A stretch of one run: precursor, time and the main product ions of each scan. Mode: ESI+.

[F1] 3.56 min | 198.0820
77.0438; 27 | 79.0549; 36 | 79.0612; 12 | 81.0760; 10 | 91.0536; 62 | 92.0595; 10 | 93.0709; 100 | 94.0697; 19 | 105.0680; 10 | 107.0868; 36 | 116.0627; 11 | 117.0675; 22 | 134.0962; 21 | 135.0745; 10 | 135.0865; 40 | 180.0955; 10 | 180.1019; 21 | 183.1032; 13

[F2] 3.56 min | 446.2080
142.0863; 100 | 142.0957; 15 | 143.0869; 7 | 156.1160; 5 | 174.0655; 5 | 202.1065; 7 | 225.1559; 6 | 285.0431; 6 | 299.1033; 5 | 326.2085; 4 | 346.1546; 12 | 350.2028; 6 | 368.2037; 6 | 389.1664; 5 | 410.2502; 5 | 410.2715; 12 | 411.2775; 6 | 428.1812; 7

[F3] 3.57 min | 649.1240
134.0440; 27 | 185.1631; 26 | 226.0891; 41 | 310.1872; 28 | 317.1410; 36 | 317.1593; 42 | 330.0969; 33 | 347.0915; 38 | 406.1042; 33 | 458.6844; 28 | 484.2832; 42 | 490.2912; 29 | 557.2311; 40 | 590.1100; 27 | 590.2777; 30 | 614.3786; 51 | 615.3225; 77 | 621.2902; 100

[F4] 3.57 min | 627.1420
84.0827; 7 | 115.0427; 6 | 169.1075; 9 | 183.1189; 11 | 187.0594; 7 | 224.1361; 9 | 303.0520; 100 | 320.1652; 7 | 324.1109; 9 | 360.0841; 8 | 372.2597; 8 | 449.7243; 8 | 466.1455; 8 | 466.1770; 7 | 466.2253; 9 | 609.2084; 10 | 609.3005; 7 | 610.2505; 7

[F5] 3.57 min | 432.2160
120.0841; 9 | 128.1184; 14 | 152.1028; 12 | 152.1157; 13 | 185.1000; 7 | 192.0667; 7 | 248.1353; 7 | 271.0624; 77 | 358.2468; 24 | 364.1356; 9 | 376.2543; 20 | 377.2614; 9 | 377.2827; 8 | 394.2715; 7 | 395.2767; 7 | 414.1897; 10 | 414.2330; 100 | 415.2474; 10

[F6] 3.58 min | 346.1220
86.0276; 53 | 97.0298; 65 | 103.0572; 48 | 104.0394; 56 | 106.0811; 39 | 149.0595; 39 | 150.0906; 46 | 170.1223; 40 | 172.0907; 41 | 186.1100; 39 | 195.0627; 100 | 200.0690; 48 | 202.0787; 71 | 245.1259; 44 | 257.1577; 54 | 264.1227; 50 | 287.1060; 52 | 287.1537; 40

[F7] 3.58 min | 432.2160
120.0811; 8 | 128.1079; 12 | 140.0700; 6 | 152.1083; 14 | 174.0920; 6 | 203.1423; 12 | 204.0743; 7 | 205.1035; 8 | 223.1948; 7 | 257.0457; 6 | 270.0775; 7 | 271.0632; 100 | 311.1484; 7 | 315.0262; 6 | 325.1538; 6 | 341.2470; 9 | 414.2321; 53 | 415.2440; 21

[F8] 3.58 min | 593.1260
129.1013; 7 | 162.0307; 6 | 205.0604; 6 | 254.0564; 7 | 282.0830; 10 | 299.0834; 8 | 305.1548; 5 | 319.1814; 5 | 362.1077; 7 | 377.0474; 7 | 385.1068; 7 | 413.2327; 9 | 431.0821; 50 | 431.0988; 100 | 432.0941; 23 | 432.1239; 6 | 443.2426; 6 | 577.3288; 8

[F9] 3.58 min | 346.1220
83.0845; 59 | 86.0280; 49 | 107.0507; 65 | 120.0822; 45 | 138.0637; 63 | 142.0880; 65 | 146.0646; 100 | 160.0808; 44 | 167.0940; 57 | 187.1080; 48 | 227.1143; 48 | 231.1676; 56 | 246.0767; 61 | 265.1244; 51 | 287.0766; 60 | 317.1785; 81 | 328.1636; 54 | 329.1792; 46

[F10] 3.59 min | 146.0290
65.0406; 3 | 77.0402; 3 | 90.0413; 2 | 91.0535; 30 | 91.0611; 17 | 101.0399; 23 | 102.0301; 3 | 115.0545; 2 | 117.0577; 3 | 117.0723; 4 | 119.0487; 3 | 128.0498; 100 | 129.0345; 4 | 129.0524; 6 | 129.0623; 3 | 130.0648; 3 | 131.0738; 4 | 132.0874; 2

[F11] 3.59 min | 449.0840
104.1102; 12 | 127.0814; 4 | 137.1116; 4 | 178.0665; 6 | 184.0710; 4 | 287.0547; 100 | 288.0587; 11 | 288.0707; 6 | 299.0574; 7 | 325.0603; 5 | 329.0695; 10 | 330.0843; 4 | 353.0702; 18 | 391.1070; 21 | 391.1247; 18 | 395.0847; 5 | 401.1677; 4 | 413.0856; 4

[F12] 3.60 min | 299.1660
95.0633; 23 | 100.1126; 11 | 109.0660; 17 | 113.0284; 25 | 143.0909; 11 | 156.0854; 11 | 160.1359; 11 | 166.1278; 12 | 207.1499; 100 | 207.1580; 40 | 208.1523; 11 | 208.1637; 11 | 212.0619; 13 | 222.1520; 25 | 223.0850; 14 | 225.1606; 11 | 253.0527; 22 | 281.1576; 13

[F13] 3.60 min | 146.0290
65.0406; 4 | 75.0192; 3 | 75.0240; 4 | 91.0538; 29 | 101.0389; 28 | 102.0374; 7 | 103.0523; 2 | 117.0642; 8 | 119.0481; 4 | 119.0914; 4 | 128.0503; 100 | 129.0522; 3 | 129.0687; 3 | 130.0673; 8 | 130.0738; 2 | 131.0591; 3

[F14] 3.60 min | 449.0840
104.1060; 18 | 111.0569; 4 | 146.9826; 5 | 171.0076; 4 | 191.1261; 5 | 217.1297; 6 | 241.1100; 5 | 272.0388; 4 | 287.0565; 100 | 288.0635; 6 | 298.1668; 3 | 353.0621; 4 | 360.1664; 4 | 362.0562; 3 | 371.2992; 7 | 391.1063; 24 | 391.1232; 31 | 391.1620; 4

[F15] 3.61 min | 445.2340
100.1160; 25 | 142.0841; 100 | 142.0921; 62 | 152.0941; 26 | 154.1345; 35 | 158.0866; 29 | 158.0936; 30 | 161.0814; 39 | 175.1192; 30 | 202.1040; 24 | 207.1482; 24 | 287.1606; 28 | 296.0857; 29 | 304.1471; 29 | 346.1522; 44 | 350.1995; 32 | 410.2630; 24 | 427.2495; 27

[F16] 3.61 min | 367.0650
95.0259; 100 | 123.0767; 8 | 139.0546; 8 | 175.1138; 10 | 197.0689; 9 | 212.1358; 7 | 227.0706; 13 | 229.1004; 11 | 255.0451; 9 | 255.0671; 22 | 256.0473; 9 | 263.0802; 11 | 267.1693; 22 | 290.0649; 7 | 291.0827; 11 | 322.1281; 8 | 326.1806; 11 | 349.0822; 22

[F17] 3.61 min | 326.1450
95.0305; 2 | 129.0689; 2 | 137.1219; 2 | 153.1019; 2 | 155.0770; 2 | 168.0788; 2 | 170.1031; 4 | 180.0784; 7 | 180.0886; 3 | 198.0917; 100 | 199.0963; 9 | 220.1822; 2 | 226.0862; 23 | 227.0853; 2 | 227.0980; 5 | 309.1873; 3 | 310.0784; 2

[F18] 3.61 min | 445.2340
86.0972; 28 | 111.0847; 30 | 123.0559; 22 | 123.0816; 29 | 125.0992; 33 | 142.0839; 100 | 142.0915; 50 | 158.0965; 34 | 175.1132; 31 | 202.1094; 23 | 243.1341; 28 | 252.1723; 25 | 269.0894; 65 | 346.1544; 39 | 362.1730; 29 | 385.2482; 30 | 427.2485; 35 | 427.2656; 22

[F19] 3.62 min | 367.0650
95.0250; 100 | 138.0588; 9 | 139.0408; 25 | 149.0241; 11 | 184.0998; 11 | 189.0575; 11 | 223.1123; 8 | 227.0685; 9 | 235.1094; 12 | 236.1076; 10 | 245.1510; 10 | 250.1245; 8 | 255.0634; 33 | 267.1711; 26 | 273.0807; 14 | 291.0892; 16 | 321.1323; 15 | 324.1885; 10

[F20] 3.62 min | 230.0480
95.0265; 37 | 107.0942; 41 | 121.0286; 35 | 121.0954; 40 | 137.0229; 100 | 143.0818; 32 | 147.0495; 59 | 147.0625; 31 | 148.0394; 53 | 148.0656; 33 | 148.0917; 41 | 148.9909; 29 | 158.0926; 35 | 175.0498; 80 | 175.0583; 52 | 203.0446; 45 | 203.0583; 32 | 215.0907; 38

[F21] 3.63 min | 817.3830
189.0877; 13 | 280.1535; 11 | 357.1444; 14 | 440.1907; 13 | 460.3033; 12 | 504.1660; 12 | 671.3096; 16 | 729.3356; 16 | 729.3743; 38 | 729.8461; 26 | 754.6851; 14 | 800.4143; 11 | 805.7095; 10 | 811.0514; 17 | 811.7208; 11 | 811.7424; 19 | 812.0391; 28 | 817.3764; 100

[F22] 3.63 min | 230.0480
93.0728; 24 | 95.0262; 100 | 135.0833; 19 | 137.0234; 73 | 142.0854; 18 | 147.0576; 42 | 148.0378; 30 | 148.0451; 19 | 148.0629; 22 | 149.0988; 19 | 157.0683; 19 | 172.0748; 27 | 175.0496; 20 | 177.0273; 37 | 201.0815; 35 | 202.0927; 20 | 203.0498; 17 | 204.0456; 19

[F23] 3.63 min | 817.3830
276.1618; 23 | 534.1317; 15 | 556.7596; 14 | 558.2399; 22 | 567.1605; 14 | 572.2592; 14 | 619.0991; 46 | 634.3228; 17 | 654.7358; 22 | 656.1639; 18 | 671.3345; 20 | 729.3457; 37 | 733.0302; 22 | 754.6837; 14 | 784.7331; 14 | 788.3704; 20 | 811.3992; 27 | 817.3813; 100

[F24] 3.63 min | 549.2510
123.0921; 46 | 136.0774; 100 | 212.1467; 54 | 219.1115; 46 | 304.6730; 52 | 316.1624; 50 | 317.1570; 48 | 324.0560; 62 | 344.1386; 53 | 352.1192; 64 | 383.1519; 52 | 419.2034; 56 | 435.2165; 53 | 444.1092; 45 | 477.1951; 50 | 518.1936; 45 | 538.1812; 47 | 549.2535; 56

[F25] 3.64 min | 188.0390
77.0388; 14 | 91.0522; 41 | 103.0569; 14 | 104.0543; 13 | 106.9554; 12 | 108.0856; 15 | 115.0545; 100 | 116.0449; 10 | 117.0586; 27 | 118.0666; 41 | 128.0489; 17 | 128.0641; 13 | 131.0687; 15 | 142.0661; 31 | 143.0729; 10 | 144.0794; 39 | 170.0583; 25 | 170.0651; 12

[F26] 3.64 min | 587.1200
136.0845; 3 | 161.0665; 4 | 172.0733; 2 | 262.1159; 2 | 293.0431; 39 | 294.0554; 4 | 299.0704; 2 | 317.0865; 100 | 318.0871; 9 | 372.2312; 2

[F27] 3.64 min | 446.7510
70.0649; 19 | 129.1017; 8 | 130.0578; 7 | 132.0714; 9 | 147.0471; 38 | 215.0633; 8 | 227.1340; 10 | 229.1166; 8 | 265.1211; 13 | 268.1013; 6 | 269.0794; 100 | 269.0913; 54 | 282.0960; 11 | 285.1021; 6 | 301.0600; 6 | 323.0660; 7 | 326.2039; 11 | 341.7099; 6

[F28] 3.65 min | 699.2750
299.1978; 17 | 374.0302; 11 | 381.7052; 20 | 394.1338; 19 | 438.2173; 17 | 440.1482; 12 | 467.2024; 11 | 505.2080; 38 | 512.1765; 18 | 514.1586; 12 | 535.8447; 11 | 548.7087; 14 | 595.3303; 24 | 619.7165; 12 | 667.2574; 100 | 668.2582; 33 | 682.2491; 26 | 699.2755; 60

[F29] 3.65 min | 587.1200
185.0529; 3 | 185.1635; 2 | 191.0802; 3 | 244.1906; 3 | 293.0410; 18 | 293.0520; 7 | 315.1898; 3 | 317.0829; 100 | 317.1053; 4 | 318.0708; 2 | 318.0874; 6 | 318.1009; 4 | 328.1559; 2 | 360.1829; 5 | 463.2035; 2 | 527.1584; 3 | 532.5961; 2 | 569.2100; 2

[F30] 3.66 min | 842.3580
277.1288; 3 | 495.1918; 4 | 495.2162; 8 | 545.4533; 4 | 566.2416; 8 | 566.2608; 5 | 599.2978; 5 | 610.2063; 14 | 610.2300; 3 | 693.2781; 4 | 711.2452; 6 | 711.2699; 16 | 711.3088; 4 | 712.2644; 10 | 744.1685; 3 | 778.3668; 6 | 824.3591; 5 | 842.3556; 100

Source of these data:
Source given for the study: cover crops
Preparation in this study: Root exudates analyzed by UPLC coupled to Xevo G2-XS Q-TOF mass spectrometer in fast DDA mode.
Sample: material: root exudate
Data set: CoverCrop RootExudates LCMS/MS DDA
Tags: cover crops
